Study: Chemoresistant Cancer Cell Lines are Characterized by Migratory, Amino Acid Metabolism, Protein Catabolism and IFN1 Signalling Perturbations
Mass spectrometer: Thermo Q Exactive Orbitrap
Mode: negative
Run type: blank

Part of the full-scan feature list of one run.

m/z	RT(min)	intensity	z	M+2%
205.8667	13.70	3.5e5	-	-
242.8922	13.71	2.2e5	-	-
100.9786	13.73	2.4e5	-	-
506.7931	13.74	2.5e5	-	-
674.7930	13.76	3.4e5	-	-
374.8352	13.76	2.5e5	-	-
296.7806	13.77	2.4e5	-	-
184.9758	13.82	3.6e5	-	-
286.8737	13.82	2.6e5	-	-
387.8517	13.83	3.4e5	-	-
105.9390	13.83	1.7e5	-	-
290.9320	13.85	2.7e5	-	-
137.9536	13.87	1.6e5	-	-
725.8051	13.88	3.0e5	-	-
219.1753	13.88	2.4e5	-	-
123.8978	13.88	2.1e5	-	-
780.7600	13.90	3.4e5	-	-
115.0035	13.90	1.7e5	-	-
116.8940	13.91	2.6e5	-	-
287.7974	13.91	2.2e5	-	-
897.7026	13.96	4.6e5	-	-
672.8239	13.96	3.3e5	-	-
390.8788	13.96	2.3e5	-	-
740.4976	13.96	2.1e5	-	-
560.8161	13.97	3.2e5	-	-
286.8902	13.97	3.1e5	-	-
92.0671	13.99	2.1e5	-	-
188.9526	14.00	4.1e5	-	-
652.8137	14.05	6.8e5	-	-
400.8955	14.05	4.3e5	-	-
188.9620	14.05	3.8e5	-	-
160.8489	14.05	3.6e5	-	-
374.8345	14.05	2.5e5	-	-
242.8918	14.05	1.9e5	-	-
809.7886	14.06	5.4e5	-	-
163.9938	14.06	3.4e5	-	-
376.8574	14.06	3.0e5	-	-
334.9181	14.08	8.1e5	-	-
813.7330	14.08	4.1e5	-	-
286.8737	14.08	3.3e5	-	-
970.6837	14.09	4.5e5	-	-
399.6650	14.09	3.5e5	-	-
432.3694	14.09	3.2e5	-	-
473.8226	14.09	2.7e5	-	-
188.9675	14.11	2.8e5	-	-
272.9059	14.12	3.3e5	-	-
180.9259	14.14	4.3e5	-	-
241.9209	14.14	4.2e5	-	-
143.9911	14.15	3.6e5	-	-
246.8976	14.15	3.6e5	-	-
292.7500	14.17	3.9e5	-	-
286.8896	14.17	3.4e5	-	-
112.9854	14.18	2.7e5	-	-
822.7499	14.20	5.7e5	-	-
811.7604	14.20	5.3e5	-	-
278.7970	14.21	5.4e5	-	-
188.9526	14.21	4.9e5	-	-
442.8900	14.21	3.7e5	-	-
754.0805	14.23	4.6e5	-	-
1116.6347	14.23	3.3e5	-	-
739.4959	14.24	3.9e5	-	-
323.9046	14.26	4.6e5	-	-
756.8056	14.26	4.3e5	-	-
128.9803	14.26	3.3e5	-	-
780.7540	14.27	6.9e5	-	-
800.7697	14.29	5.3e5	-	-
463.3696	14.29	4.4e5	-	-
301.7668	14.29	3.9e5	-	-
642.3254	14.29	3.8e5	-	-
116.0715	14.29	2.9e5	-	-
824.7868	14.29	1.7e5	-	-
622.3152	14.30	5.2e5	-	-
474.3593	14.30	5.0e5	-	-
178.8149	14.30	3.3e5	-	-
527.8412	14.32	5.7e5	-	-
746.7533	14.32	3.9e5	-	-
421.3781	14.33	5.6e5	-	-
205.8216	14.33	4.8e5	-	-
140.9722	14.33	2.8e5	-	-
188.9567	14.35	8.2e5	-	-
516.3509	14.35	6.2e5	-	-
228.9007	14.35	5.1e5	-	-
91.6357	14.35	4.2e5	-	-
188.9717	14.36	4.4e5	-	-
100.2176	14.36	2.8e5	-	-
754.0820	14.38	8.3e5	-	-
591.8175	14.38	5.2e5	-	-
871.7880	14.39	5.9e5	-	-
703.8247	14.41	5.7e5	-	-
767.4147	14.44	6.5e5	-	-
274.9256	14.44	5.5e5	-	-
285.7992	14.44	3.4e5	-	-
128.9802	14.44	3.3e5	-	-
622.3167	14.45	5.9e5	-	-
611.3248	14.47	6.3e5	-	-
188.9527	14.47	5.5e5	-	-
884.7490	14.47	4.9e5	-	-
103.4121	14.47	4.3e5	-	-
270.9282	14.47	4.1e5	-	-
220.9020	14.47	3.6e5	-	-
334.8543	14.49	7.3e5	-	-
851.7782	14.49	5.4e5	-	-
91.6355	14.49	4.6e5	-	-
100.9734	14.49	4.5e5	-	-
261.9175	14.50	6.6e5	-	-
380.8895	14.50	6.3e5	-	-
156.9549	14.50	5.2e5	-	-
633.7985	14.52	4.1e5	-	-
166.9637	14.53	7.4e5	-	-
463.8703	14.53	6.0e5	-	-
204.8375	14.53	5.2e5	-	-
162.9457	14.55	6.7e5	-	-
100.9976	14.55	6.2e5	-	-
502.8864	14.55	4.8e5	-	-
103.4123	14.59	4.9e5	-	-
227.2014	14.61	4.8e5	-	-
840.7877	14.64	6.7e5	-	-
140.9836	14.65	4.7e5	-	-
290.9320	14.67	6.6e5	-	-
772.7437	14.67	4.9e5	-	-
421.3779	14.68	6.5e5	-	-
241.9214	14.68	6.4e5	-	-
932.6904	14.68	6.4e5	-	-
959.7123	14.68	6.2e5	-	-
955.7746	14.68	4.5e5	-	-
619.8406	14.70	8.0e5	-	-
935.7586	14.70	5.0e5	-	-
156.9548	14.70	3.9e5	-	-
591.8167	14.71	6.2e5	-	-
116.9343	14.71	4.3e5	-	-
838.0586	14.73	6.8e5	-	-
745.8156	14.73	6.5e5	-	-
379.3871	14.73	5.8e5	-	-
633.7978	14.73	4.7e5	-	-
966.7585	14.74	8.1e5	-	-
680.8080	14.74	6.0e5	-	-
358.9078	14.74	4.2e5	-	-
484.8212	14.77	4.8e5	-	-
878.2071	14.79	7.6e5	-	-
682.1211	14.80	8.1e5	-	-
917.7221	14.80	6.2e5	-	-
653.8136	14.80	5.0e5	-	-
323.9050	14.82	7.4e5	-	-
432.8698	14.82	7.2e5	-	-
569.8347	14.82	7.0e5	-	-
787.8056	14.83	6.0e5	-	-
622.3156	14.85	7.6e5	-	-
695.8061	14.85	7.6e5	-	-
421.3780	14.85	5.1e5	-	-
198.8647	14.85	4.6e5	-	-
513.3287	14.86	8.1e5	-	-
580.8146	14.86	8.1e5	-	-
602.3055	14.86	6.8e5	-	-
335.3977	14.88	7.1e5	-	-
831.7697	14.91	7.9e5	-	-
946.7510	14.91	6.1e5	-	-
163.9938	14.91	6.0e5	-	-
285.7992	14.91	5.8e5	-	-
710.1165	14.94	8.0e5	-	-
1056.6539	14.94	7.2e5	-	-
860.0444	14.95	7.2e5	-	-
619.8411	14.95	6.9e5	-	-
948.7263	14.95	5.9e5	-	-
128.9804	14.95	4.0e5	-	-
873.3775	14.97	7.7e5	-	-
272.9058	14.97	5.4e5	-	-
294.8483	14.98	6.0e5	-	-
255.2326	14.98	5.4e5	-	-
767.7985	15.00	8.1e5	-	-
695.8054	15.00	7.1e5	-	-
913.7785	15.00	7.0e5	-	-
100.9705	15.00	3.7e5	-	-
782.0752	15.01	6.4e5	-	-
600.3338	15.01	5.1e5	-	-
704.1045	15.03	8.3e5	-	-
496.3422	15.03	7.6e5	-	-
633.7982	15.03	6.2e5	-	-
959.7138	15.03	6.0e5	-	-
116.9343	15.03	5.3e5	-	-
402.3711	15.03	4.5e5	-	-
468.8538	15.03	3.6e5	-	-
1160.6265	15.04	7.6e5	-	-
968.7403	15.04	5.9e5	-	-
285.7992	15.06	6.7e5	-	-
884.7540	15.06	5.3e5	-	-
432.8694	15.07	7.8e5	-	-
602.3055	15.07	7.0e5	-	-
156.9548	15.07	6.0e5	-	-
92.0672	15.07	5.2e5	-	-
692.8326	15.09	7.1e5	-	-
474.8606	15.09	6.8e5	-	-
358.9079	15.09	5.5e5	-	-
241.9210	15.10	7.6e5	-	-
684.3152	15.10	7.3e5	-	-
513.3287	15.10	6.3e5	-	-
684.1072	15.10	5.4e5	-	-
335.3978	15.12	6.8e5	-	-
140.9836	15.12	5.5e5	-	-
708.8009	15.13	8.0e5	-	-
895.3641	15.13	7.7e5	-	-
268.9091	15.13	7.4e5	-	-
961.6890	15.15	7.9e5	-	-
337.8969	15.16	7.0e5	-	-
124.9716	15.16	5.9e5	-	-
480.8523	15.18	5.6e5	-	-
717.2901	15.18	5.1e5	-	-
198.8647	15.19	6.5e5	-	-
440.8355	15.19	4.2e5	-	-
421.3786	15.21	6.3e5	-	-
787.8056	15.21	6.1e5	-	-
139.9940	15.21	5.9e5	-	-
270.9281	15.21	4.3e5	-	-
278.7970	15.22	7.8e5	-	-
145.0504	15.22	6.3e5	-	-
608.8510	15.22	6.1e5	-	-
294.8483	15.24	6.8e5	-	-
100.9746	15.24	6.2e5	-	-
269.9275	15.25	6.5e5	-	-
935.7586	15.25	5.9e5	-	-
349.3895	15.27	6.5e5	-	-
684.3149	15.30	8.0e5	-	-
274.9257	15.30	7.4e5	-	-
653.8161	15.30	5.8e5	-	-
163.9938	15.30	5.2e5	-	-
930.7634	15.30	3.6e5	-	-
482.8768	15.31	8.0e5	-	-
241.9211	15.31	6.7e5	-	-
959.7160	15.33	7.4e5	-	-
1008.7508	15.33	6.5e5	-	-
124.9715	15.35	5.9e5	-	-
926.7409	15.36	6.1e5	-	-
748.2887	15.38	6.9e5	-	-
228.8945	15.38	5.7e5	-	-
822.0940	15.38	4.7e5	-	-
285.7992	15.39	6.5e5	-	-
272.9059	15.41	7.6e5	-	-
452.3779	15.41	5.4e5	-	-
290.9318	15.42	7.3e5	-	-
706.2971	15.42	7.2e5	-	-
558.8434	15.42	6.5e5	-	-
935.7617	15.42	6.0e5	-	-
622.8166	15.44	7.2e5	-	-
644.2983	15.44	6.3e5	-	-
376.8868	15.45	6.9e5	-	-
188.9671	15.45	6.7e5	-	-
402.3718	15.45	3.8e5	-	-
116.9343	15.47	6.1e5	-	-
774.7479	15.53	8.1e5	-	-
198.8646	15.53	5.6e5	-	-
278.7970	15.54	8.2e5	-	-
103.4122	15.54	7.3e5	-	-
750.1325	15.54	5.4e5	-	-
715.3165	15.54	5.2e5	-	-
829.4200	15.56	6.8e5	-	-
454.8515	15.57	7.9e5	-	-
782.0755	15.57	7.6e5	-	-
732.4274	15.57	6.5e5	-	-
761.2512	15.57	6.3e5	-	-
708.2700	15.59	7.7e5	-	-
729.4699	15.59	7.5e5	-	-
591.3149	15.60	6.8e5	-	-
898.7104	15.60	6.3e5	-	-
268.9391	15.60	5.5e5	-	-
684.1075	15.62	7.5e5	-	-
268.9091	15.63	7.7e5	-	-
163.9938	15.63	6.7e5	-	-
897.4329	15.63	6.7e5	-	-
421.3784	15.65	7.1e5	-	-
622.8177	15.65	6.8e5	-	-
241.9209	15.65	6.6e5	-	-
997.7603	15.66	6.8e5	-	-
931.1874	15.66	5.9e5	-	-
442.8897	15.69	7.9e5	-	-
269.9276	15.71	7.6e5	-	-
274.9257	15.71	7.3e5	-	-
1019.7405	15.71	7.1e5	-	-
505.3601	15.71	6.3e5	-	-
770.2718	15.72	7.5e5	-	-
296.9217	15.72	6.8e5	-	-
558.8426	15.72	6.5e5	-	-
795.4147	15.74	8.3e5	-	-
754.7493	15.74	7.4e5	-	-
732.4250	15.77	8.3e5	-	-
673.3239	15.77	7.0e5	-	-
100.2177	15.77	5.8e5	-	-
198.8646	15.77	4.5e5	-	-
245.9581	15.80	7.5e5	-	-
163.9939	15.80	5.5e5	-	-
381.8789	15.81	5.0e5	-	-
801.2707	15.83	6.5e5	-	-
1078.6403	15.84	7.6e5	-	-
272.9059	15.84	6.1e5	-	-
718.6953	15.86	8.2e5	-	-
400.9373	15.86	7.2e5	-	-
140.9835	15.86	6.0e5	-	-
845.3914	15.87	7.6e5	-	-
249.9553	15.89	4.7e5	-	-
91.6355	15.90	8.2e5	-	-
294.9582	15.90	5.5e5	-	-
417.8611	15.90	5.2e5	-	-
507.3319	15.92	5.5e5	-	-
474.8617	15.93	7.2e5	-	-
928.0534	15.95	8.2e5	-	-
1120.6280	15.95	8.0e5	-	-
834.2410	15.95	7.2e5	-	-
228.9690	15.95	6.5e5	-	-
376.8863	15.95	5.8e5	-	-
1016.6766	15.96	7.9e5	-	-
944.0185	15.96	7.6e5	-	-
675.2980	15.96	7.5e5	-	-
803.0730	15.96	5.9e5	-	-
92.0674	15.96	5.8e5	-	-
829.8007	15.98	8.1e5	-	-
150.9621	15.98	6.7e5	-	-
856.2285	15.99	6.1e5	-	-
124.9715	16.01	7.4e5	-	-
270.9282	16.01	5.6e5	-	-
951.6898	16.02	6.8e5	-	-
118.8967	16.02	6.8e5	-	-
166.9646	16.02	6.7e5	-	-
697.7780	16.04	8.2e5	-	-
867.2152	16.04	8.1e5	-	-
931.1904	16.05	7.2e5	-	-
285.7994	16.07	6.8e5	-	-
744.1225	16.08	7.9e5	-	-
100.9740	16.08	7.2e5	-	-
268.9390	16.08	5.0e5	-	-
764.7911	16.10	8.0e5	-	-
644.2980	16.10	7.6e5	-	-
984.1713	16.10	7.2e5	-	-
695.8031	16.10	7.1e5	-	-
506.8705	16.13	7.3e5	-	-
981.4137	16.16	8.0e5	-	-
1019.7388	16.16	7.2e5	-	-
442.8894	16.17	7.9e5	-	-
380.8898	16.17	7.9e5	-	-
854.2512	16.17	6.7e5	-	-
622.8174	16.19	7.5e5	-	-
968.7356	16.20	8.1e5	-	-
940.0800	16.22	7.6e5	-	-
516.8527	16.22	7.6e5	-	-
608.8506	16.22	7.5e5	-	-
358.9078	16.22	7.1e5	-	-
915.7506	16.24	7.1e5	-	-
150.9622	16.24	6.8e5	-	-
673.4808	16.24	6.3e5	-	-
198.8646	16.24	5.9e5	-	-
139.9939	16.27	7.3e5	-	-
463.3692	16.27	6.5e5	-	-
1160.6281	16.27	6.1e5	-	-
103.4125	16.28	7.5e5	-	-
706.2975	16.31	8.3e5	-	-
836.7467	16.31	8.2e5	-	-
156.9548	16.31	7.4e5	-	-
711.4336	16.33	8.2e5	-	-
884.7505	16.33	8.0e5	-	-
752.7683	16.33	6.8e5	-	-
337.8969	16.33	5.9e5	-	-
748.2885	16.34	7.3e5	-	-
591.8167	16.36	7.6e5	-	-
162.9738	16.37	7.4e5	-	-
268.9091	16.37	7.4e5	-	-
400.7968	16.37	6.1e5	-	-
750.1342	16.37	5.7e5	-	-
402.3716	16.37	4.9e5	-	-
1142.6166	16.39	7.8e5	-	-
776.8148	16.39	7.7e5	-	-
349.3895	16.39	7.1e5	-	-
1056.6457	16.39	5.9e5	-	-
558.8441	16.39	5.5e5	-	-
948.7229	16.40	7.7e5	-	-
379.3867	16.42	7.3e5	-	-
817.3970	16.42	6.9e5	-	-
166.9641	16.43	7.6e5	-	-
845.7288	16.43	6.9e5	-	-
873.7594	16.45	6.9e5	-	-
745.8165	16.46	6.9e5	-	-
228.9007	16.46	6.2e5	-	-
387.6934	16.46	5.7e5	-	-
480.8523	16.46	4.9e5	-	-
261.9174	16.46	4.7e5	-	-
124.9716	16.48	7.0e5	-	-
577.8509	16.49	6.8e5	-	-
100.2176	16.49	4.4e5	-	-
463.3691	16.51	8.1e5	-	-
376.8868	16.51	6.0e5	-	-
502.8859	16.51	5.9e5	-	-
228.8941	16.51	5.7e5	-	-
290.9320	16.51	5.7e5	-	-
420.8384	16.51	3.7e5	-	-
664.3060	16.52	5.9e5	-	-
228.9692	16.54	8.0e5	-	-
959.7125	16.55	6.3e5	-	-
527.8381	16.57	6.1e5	-	-
268.9390	16.57	5.7e5	-	-
701.4732	16.57	4.8e5	-	-
337.8965	16.57	4.5e5	-	-
695.3070	16.58	7.2e5	-	-
168.9727	16.58	5.9e5	-	-
506.8707	16.58	5.5e5	-	-
